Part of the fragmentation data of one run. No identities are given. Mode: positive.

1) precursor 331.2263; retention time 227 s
{105.0389, 90}
{149.0673, 280}
{150.0711, 33}
{329.2113, 15}
{331.2260, 1000}

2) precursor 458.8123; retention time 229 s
{89.0647, 697}
{102.0731, 154}
{105.0386, 147}
{124.0879, 113}
{133.0930, 1000}
{134.0982, 82}
{144.0840, 94}
{149.0666, 227}
{177.1220, 488}
{181.0613, 97}
{221.1489, 83}
{233.0910, 834}
{234.0922, 128}
{247.0708, 213}
{247.0969, 141}
{249.1586, 81}
{251.1440, 178}
{251.1760, 520}
{285.0782, 98}
{301.1101, 169}
{302.1177, 83}
{317.0972, 100}

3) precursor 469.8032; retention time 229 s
{89.0645, 496}
{102.0739, 161}
{105.0373, 118}
{124.0867, 121}
{133.0928, 1000}
{144.0840, 265}
{177.1207, 388}
{207.0630, 139}
{218.1098, 217}
{233.0913, 316}
{240.1241, 123}
{251.0922, 167}
{261.1224, 762}
{262.1332, 137}
{263.1367, 179}
{271.1511, 118}
{277.1112, 116}
{285.0804, 115}
{447.2567, 210}
{447.7605, 108}
{467.2806, 306}
{468.2862, 130}

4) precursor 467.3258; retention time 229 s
{89.0628, 421}
{103.0446, 219}
{105.0390, 175}
{133.0927, 1000}
{146.1024, 151}
{149.0700, 177}
{177.1207, 290}
{196.0986, 167}
{221.1486, 183}
{233.0874, 431}
{251.0963, 250}
{261.1238, 548}
{277.1101, 337}
{282.1000, 138}
{285.0833, 168}
{321.1413, 150}
{447.2550, 187}
{447.7653, 178}
{464.2497, 122}
{465.2303, 192}
{465.2713, 344}
{465.3117, 332}

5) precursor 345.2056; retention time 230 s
{105.0390, 1000}
{106.0421, 91}
{127.0798, 43}
{163.0840, 757}
{164.0888, 92}
{181.0586, 41}
{215.0372, 48}
{273.1807, 641}
{274.1840, 82}
{343.1906, 45}
{345.2057, 506}

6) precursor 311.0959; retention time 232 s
{92.0543, 212}
{108.0497, 369}
{154.0688, 111}
{155.0762, 82}
{156.0191, 397}
{156.0846, 1000}
{157.0872, 63}
{173.0666, 79}
{218.0335, 72}
{230.0908, 45}
{245.1152, 118}
{311.0961, 183}

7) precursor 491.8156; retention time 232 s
{80.0576, 106}
{87.0493, 105}
{89.0645, 770}
{90.0680, 92}
{102.0727, 135}
{105.0387, 170}
{124.0862, 124}
{133.0920, 1000}
{144.0843, 378}
{149.0667, 136}
{177.1212, 364}
{197.0201, 205}
{215.0362, 127}
{221.1469, 143}
{233.0866, 145}
{277.1110, 134}
{281.1481, 98}
{283.0386, 92}
{284.1501, 134}
{285.0796, 288}
{353.1475, 180}
{489.2862, 112}

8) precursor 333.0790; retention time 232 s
{105.0390, 325}
{149.0670, 1000}
{150.0703, 110}
{197.0225, 69}
{215.0338, 112}
{331.2263, 64}
{333.0800, 61}

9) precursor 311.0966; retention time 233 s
{92.0545, 234}
{108.0500, 396}
{127.0565, 45}
{141.0603, 44}
{154.0691, 115}
{155.0767, 77}
{156.0195, 387}
{156.0849, 1000}
{157.0874, 65}
{173.0672, 85}
{218.0338, 66}
{230.0912, 46}
{245.1159, 104}
{311.0967, 138}

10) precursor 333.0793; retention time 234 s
{105.0389, 271}
{149.0673, 1000}
{150.0708, 113}
{197.0213, 41}
{215.0329, 66}

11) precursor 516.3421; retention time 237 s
{73.0328, 194}
{80.0595, 269}
{87.0479, 138}
{89.0652, 1000}
{102.0739, 274}
{105.0416, 108}
{111.0794, 81}
{124.0886, 327}
{133.0932, 939}
{135.1226, 81}
{146.1045, 136}
{149.0671, 97}
{155.1057, 151}
{177.1230, 313}
{193.1699, 87}
{221.1472, 87}
{233.0894, 154}
{303.1297, 91}
{304.1312, 80}
{305.1519, 486}
{307.1723, 165}
{309.1837, 83}

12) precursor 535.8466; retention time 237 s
{87.0487, 71}
{89.0651, 614}
{102.0730, 112}
{124.0878, 150}
{133.0930, 1000}
{134.0965, 79}
{144.0856, 391}
{146.1023, 87}
{166.0994, 206}
{177.1214, 663}
{181.0591, 90}
{188.1145, 163}
{218.1089, 73}
{221.1492, 256}
{262.1405, 69}
{265.1750, 80}
{285.0810, 95}
{323.1616, 73}
{325.1461, 190}
{337.1216, 125}
{533.3085, 94}
{534.2871, 89}

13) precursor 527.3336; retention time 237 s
{87.0497, 106}
{89.0650, 722}
{90.0676, 78}
{102.0727, 227}
{107.0550, 63}
{124.0889, 103}
{133.0935, 1000}
{144.0840, 188}
{149.0696, 70}
{155.1091, 114}
{166.1001, 188}
{177.1207, 343}
{178.1237, 75}
{181.0587, 109}
{221.1503, 160}
{233.0904, 71}
{285.0836, 114}
{303.1355, 61}
{319.1639, 69}
{337.1221, 80}
{524.2238, 62}
{525.2223, 61}

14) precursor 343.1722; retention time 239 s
{105.0395, 1000}
{106.0424, 59}
{163.0843, 1000}
{164.0874, 129}
{181.0589, 44}
{277.1109, 42}

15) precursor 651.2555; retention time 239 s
{337.1226, 1000}
{338.1255, 180}
{451.1871, 113}

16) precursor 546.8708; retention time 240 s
{89.0648, 52}
{133.0933, 72}
{233.0907, 141}
{337.1227, 1000}
{338.1259, 191}

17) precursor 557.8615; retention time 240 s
{87.0502, 128}
{89.0652, 708}
{102.0721, 205}
{124.0875, 127}
{133.0938, 1000}
{144.0854, 305}
{146.1040, 137}
{149.0679, 212}
{155.1105, 155}
{177.1218, 495}
{181.0560, 119}
{221.1512, 167}
{233.0904, 139}
{259.1007, 515}
{277.1109, 650}
{285.0765, 116}
{295.1259, 113}
{347.2021, 120}
{349.1859, 212}
{389.1107, 113}
{555.2238, 278}
{556.2197, 137}

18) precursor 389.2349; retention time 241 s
{105.0400, 90}
{105.0760, 23}
{106.0451, 25}
{139.0581, 26}
{149.0683, 56}
{151.0468, 28}
{163.0343, 22}
{196.0952, 33}
{197.0208, 26}
{215.0316, 38}
{233.0855, 23}
{247.0978, 28}
{251.0953, 43}
{261.1140, 27}
{267.0667, 34}
{273.1755, 24}
{277.1060, 25}
{282.0973, 57}
{285.0777, 73}
{331.2276, 213}
{332.2300, 52}
{389.2345, 1000}

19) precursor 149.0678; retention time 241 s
{77.0440, 256}
{95.0542, 402}
{105.0405, 1000}
{106.0441, 120}
{149.0676, 145}

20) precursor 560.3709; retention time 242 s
{73.0318, 49}
{80.0587, 71}
{89.0647, 253}
{102.0720, 63}
{124.0887, 134}
{133.0927, 372}
{134.0963, 45}
{149.0660, 92}
{155.1086, 80}
{177.1208, 94}
{215.0331, 51}
{233.0905, 87}
{247.0973, 112}
{249.1601, 193}
{261.1175, 65}
{285.0794, 58}
{335.1991, 45}
{337.1219, 1000}
{338.1235, 137}
{349.1801, 44}
{351.1971, 46}
{525.2054, 47}

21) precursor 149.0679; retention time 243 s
{77.0435, 254}
{95.0546, 357}
{105.0409, 1000}
{106.0451, 79}
{149.0684, 177}

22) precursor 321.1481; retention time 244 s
{105.0391, 88}
{135.0884, 34}
{149.0661, 58}
{181.0536, 38}
{199.1071, 43}
{215.0332, 84}
{305.1867, 67}
{319.1714, 45}
{321.1477, 1000}

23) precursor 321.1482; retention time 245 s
{105.0413, 184}
{107.0906, 131}
{109.1072, 163}
{121.0690, 103}
{123.0851, 103}
{133.1078, 98}
{149.0699, 136}
{163.0335, 104}
{175.0406, 93}
{197.0171, 96}
{215.0388, 92}
{259.1068, 120}
{285.0828, 138}
{305.1877, 198}
{321.1469, 1000}

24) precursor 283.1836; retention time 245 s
{105.0397, 130}
{107.0553, 1000}
{108.0583, 93}
{121.0697, 50}
{133.0732, 107}
{147.0890, 72}
{179.0108, 95}
{197.0237, 107}
{215.0339, 115}

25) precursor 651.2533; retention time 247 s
{337.1226, 1000}
{338.1258, 217}
{648.3964, 170}
{648.8986, 110}
{649.3989, 45}

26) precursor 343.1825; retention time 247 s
{58.0705, 47}
{81.0750, 119}
{84.0852, 71}
{95.0539, 57}
{105.0390, 1000}
{106.0435, 60}
{123.1235, 301}
{139.1190, 53}
{140.1515, 75}
{149.0682, 43}
{163.0842, 981}
{164.0865, 67}
{181.0598, 45}
{197.0218, 44}
{203.1375, 48}
{215.0325, 50}
{221.1280, 102}

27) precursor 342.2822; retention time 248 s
{81.0741, 114}
{84.0851, 54}
{95.0905, 68}
{105.0390, 1000}
{106.0424, 69}
{123.1237, 424}
{124.1264, 63}
{139.1173, 65}
{140.1514, 134}
{163.0838, 867}
{164.0872, 79}
{203.1410, 45}
{221.1295, 123}
{342.2811, 733}

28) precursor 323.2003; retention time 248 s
{95.0536, 49}
{95.0911, 44}
{105.0397, 74}
{125.0674, 44}
{137.0659, 69}
{143.0125, 43}
{145.0736, 59}
{149.0653, 45}
{163.0327, 44}
{167.0794, 50}
{197.0199, 84}
{215.0335, 81}
{221.1325, 59}
{249.1613, 186}
{281.0559, 66}
{301.1121, 43}
{321.1422, 43}
{321.1850, 80}
{323.1996, 1000}

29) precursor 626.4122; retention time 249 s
{107.0548, 117}
{125.0654, 51}
{133.0716, 65}
{133.0934, 136}
{151.0472, 1000}
{152.0513, 64}
{169.0588, 144}
{177.1221, 46}
{187.1198, 44}
{281.1700, 77}
{295.0960, 58}
{301.1115, 65}
{309.1806, 55}
{313.1096, 129}
{337.1294, 56}
{338.1201, 46}
{399.1414, 59}
{399.2207, 48}
{479.0182, 50}
{541.0375, 97}
{623.0623, 940}
{624.0608, 259}

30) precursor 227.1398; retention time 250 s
{77.0425, 122}
{79.0589, 295}
{81.0745, 149}
{83.0548, 102}
{91.0597, 240}
{93.0751, 414}
{95.0547, 324}
{95.0907, 450}
{97.0713, 150}
{105.0396, 1000}
{105.0751, 237}
{107.0568, 126}
{107.0909, 373}
{109.1077, 133}
{117.0761, 272}
{121.1087, 121}
{129.0776, 105}
{130.0849, 124}
{135.1244, 427}
{145.1087, 405}
{149.0670, 855}
{163.1204, 418}

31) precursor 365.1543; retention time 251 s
{59.0550, 69}
{93.0726, 46}
{105.0392, 142}
{107.0500, 62}
{117.0980, 47}
{135.0866, 99}
{149.0678, 46}
{163.0845, 43}
{167.0833, 51}
{197.0244, 104}
{215.0331, 133}
{219.0129, 61}
{249.1220, 46}
{249.1581, 75}
{285.0824, 72}
{349.2177, 55}
{363.1980, 120}
{365.1553, 1000}

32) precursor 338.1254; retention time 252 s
{95.0576, 149}
{105.0413, 189}
{107.0534, 271}
{149.0641, 197}
{197.0247, 402}
{215.0347, 432}
{219.0247, 146}
{285.0795, 180}
{336.2055, 346}
{338.1244, 1000}

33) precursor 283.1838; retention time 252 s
{95.0537, 40}
{105.0393, 126}
{107.0548, 1000}
{108.0573, 43}
{133.0717, 104}
{147.0514, 53}
{147.0882, 89}
{149.0683, 41}
{160.9987, 41}
{179.0106, 42}
{197.0249, 51}
{215.0340, 140}

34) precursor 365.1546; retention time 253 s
{105.0370, 201}
{109.1092, 73}
{117.0986, 76}
{137.1025, 88}
{149.0668, 98}
{155.1148, 229}
{167.0804, 64}
{195.1098, 490}
{197.0227, 68}
{201.1072, 121}
{203.1042, 76}
{210.1134, 155}
{211.0693, 76}
{215.0359, 122}
{221.1144, 137}
{229.0858, 222}
{247.0994, 739}
{265.1093, 226}
{282.0974, 75}
{349.2160, 65}
{363.1968, 157}
{365.1550, 1000}

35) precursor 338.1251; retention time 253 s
{105.0390, 474}
{139.0814, 153}
{149.0692, 347}
{163.0814, 214}
{230.0802, 179}
{247.0961, 537}
{285.0774, 246}
{335.2072, 218}
{336.2041, 264}
{338.1258, 1000}

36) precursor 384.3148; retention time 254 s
{105.0381, 80}
{117.0969, 47}
{149.0681, 68}
{185.0947, 54}
{201.0893, 66}
{203.1060, 241}
{211.0712, 64}
{211.0931, 69}
{215.0347, 54}
{217.0927, 61}
{219.0999, 70}
{220.0978, 58}
{221.1174, 342}
{222.1189, 63}
{229.0870, 329}
{247.0974, 1000}
{248.1018, 119}
{249.0951, 43}
{265.1115, 453}
{266.1133, 54}
{267.0708, 56}
{317.1423, 79}

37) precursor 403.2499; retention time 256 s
{105.0383, 113}
{149.0672, 94}
{163.0813, 45}
{215.0339, 69}
{263.0909, 41}
{331.2260, 1000}
{332.2293, 204}
{403.2507, 959}

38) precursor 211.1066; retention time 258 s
{77.0424, 44}
{95.0547, 114}
{105.0394, 1000}
{106.0428, 77}
{149.0670, 450}
{150.0700, 46}

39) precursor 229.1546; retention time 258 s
{81.0755, 63}
{105.0391, 1000}
{105.0756, 82}
{106.0418, 160}
{121.1078, 52}
{123.0886, 55}
{147.1243, 208}
{149.0678, 682}
{150.0703, 93}
{161.0010, 48}
{175.1226, 78}
{179.0125, 124}
{197.0218, 120}
{215.0333, 245}

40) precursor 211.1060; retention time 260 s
{77.0430, 74}
{95.0538, 110}
{105.0387, 1000}
{106.0435, 57}
{149.0667, 407}

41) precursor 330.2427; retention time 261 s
{105.0385, 291}
{125.0658, 75}
{149.0666, 1000}
{150.0700, 64}
{209.1273, 160}

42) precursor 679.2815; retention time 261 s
{335.1992, 112}
{337.1212, 549}
{338.1247, 82}
{365.1526, 1000}
{366.1560, 192}

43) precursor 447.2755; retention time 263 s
{99.0474, 14}
{105.0394, 20}
{121.1069, 15}
{133.0685, 14}
{149.0663, 28}
{155.1151, 16}
{173.1262, 19}
{215.0321, 33}
{223.1430, 15}
{233.0876, 77}
{234.0928, 35}
{235.0992, 15}
{235.1414, 17}
{277.1034, 16}
{291.1299, 15}
{331.2281, 16}
{335.1955, 15}
{355.1649, 14}
{389.2693, 237}
{390.2718, 45}
{445.2505, 16}
{447.2766, 1000}

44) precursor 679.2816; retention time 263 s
{337.1208, 527}
{338.1230, 97}
{365.1522, 1000}
{366.1557, 262}
{465.2038, 50}

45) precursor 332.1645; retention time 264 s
{105.0384, 289}
{149.0666, 1000}
{150.0696, 106}

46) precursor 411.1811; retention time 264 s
{79.0582, 65}
{91.0588, 54}
{95.0524, 127}
{105.0389, 77}
{105.0754, 60}
{107.0904, 166}
{131.0917, 323}
{149.0683, 117}
{149.1028, 542}
{150.1045, 61}
{167.1141, 57}
{211.1059, 54}
{231.1092, 160}
{245.1563, 54}
{291.1317, 553}
{292.1332, 78}
{351.1559, 1000}
{352.1598, 140}
{409.1131, 52}
{409.2249, 71}
{409.2773, 125}
{411.1805, 765}

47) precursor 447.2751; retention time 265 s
{105.0378, 35}
{149.0642, 76}
{149.1048, 48}
{151.0858, 36}
{163.0817, 59}
{167.1131, 57}
{179.0075, 61}
{215.0338, 119}
{227.1378, 60}
{229.0831, 44}
{233.0878, 160}
{234.0949, 44}
{247.0353, 53}
{261.1197, 62}
{265.1482, 36}
{285.0792, 53}
{389.2683, 216}
{390.2690, 52}
{431.2539, 71}
{445.2586, 72}
{445.2960, 112}
{447.2755, 1000}

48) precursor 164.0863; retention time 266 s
{77.0429, 218}
{95.0536, 315}
{105.0399, 1000}
{106.0419, 84}

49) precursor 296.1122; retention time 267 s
{95.0544, 64}
{105.0380, 475}
{107.0892, 50}
{109.0713, 68}
{119.0918, 69}
{125.0681, 69}
{149.0652, 225}
{153.1000, 48}
{160.9983, 127}
{163.0848, 169}
{179.0098, 235}
{197.0217, 536}
{198.0264, 53}
{203.0718, 63}
{215.0323, 1000}
{216.0369, 85}
{225.1005, 67}
{233.0442, 80}
{267.0626, 45}
{285.0773, 86}

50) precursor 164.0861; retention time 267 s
{77.0430, 238}
{95.0540, 346}
{105.0399, 1000}
{106.0436, 94}

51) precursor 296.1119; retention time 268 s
{93.0752, 121}
{97.0702, 72}
{105.0384, 499}
{106.0425, 71}
{107.0930, 84}
{123.0870, 56}
{125.0650, 152}
{147.1217, 64}
{149.0660, 281}
{160.9992, 98}
{163.1198, 115}
{173.1005, 57}
{179.0079, 245}
{191.0661, 73}
{197.0200, 438}
{209.1271, 74}
{215.0317, 1000}
{216.0347, 76}
{222.0841, 69}
{233.0447, 140}
{267.0681, 70}
{285.0767, 87}

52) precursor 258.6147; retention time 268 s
{105.0383, 1000}
{106.0429, 100}
{163.0826, 328}
{164.0864, 70}
{179.0087, 131}
{197.0230, 185}
{215.0317, 274}

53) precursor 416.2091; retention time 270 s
{99.0479, 52}
{105.0381, 152}
{145.0558, 63}
{149.0665, 1000}
{150.0698, 118}
{193.0944, 53}
{233.1146, 43}

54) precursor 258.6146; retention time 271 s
{95.0535, 55}
{105.0384, 1000}
{106.0421, 92}
{160.9992, 116}
{163.0829, 340}
{164.0860, 41}
{179.0091, 266}
{197.0211, 442}
{211.0374, 47}
{215.0324, 687}
{216.0358, 65}
{233.0430, 52}

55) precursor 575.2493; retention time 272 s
{261.1215, 414}
{262.1248, 58}
{337.1196, 1000}
{338.1228, 181}

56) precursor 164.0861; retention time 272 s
{77.0427, 218}
{95.0536, 316}
{105.0396, 1000}
{106.0428, 84}

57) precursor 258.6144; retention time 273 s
{95.0535, 61}
{105.0383, 1000}
{106.0421, 87}
{160.9983, 122}
{163.0824, 285}
{164.0866, 48}
{179.0097, 276}
{197.0208, 488}
{198.0243, 44}
{211.0380, 55}
{215.0324, 731}
{216.0359, 69}
{233.0440, 45}

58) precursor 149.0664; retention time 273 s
{77.0424, 180}
{95.0535, 359}
{105.0394, 1000}
{106.0419, 110}
{149.0656, 143}

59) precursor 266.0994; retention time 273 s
{77.0437, 49}
{95.0532, 50}
{105.0385, 1000}
{106.0402, 79}
{130.9831, 70}
{146.9789, 61}
{148.9952, 203}
{150.9909, 712}
{151.9939, 102}
{163.0823, 159}
{164.9918, 41}
{169.0023, 343}
{182.9820, 52}
{191.0224, 106}
{200.9942, 43}
{207.0380, 40}
{209.0338, 276}
{212.9929, 165}
{231.0055, 74}
{235.0144, 45}
{253.0259, 135}

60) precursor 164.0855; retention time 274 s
{77.0425, 211}
{95.0533, 309}
{105.0393, 1000}
{106.0423, 73}

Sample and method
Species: Homo sapiens
Mass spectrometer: maXis
Preparation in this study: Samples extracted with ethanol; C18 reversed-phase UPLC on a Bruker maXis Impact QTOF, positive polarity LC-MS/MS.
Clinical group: healthy late preterm infant
Material: oral cavity swab
Method: C18 RP-UPLC maXis Impact positive mode
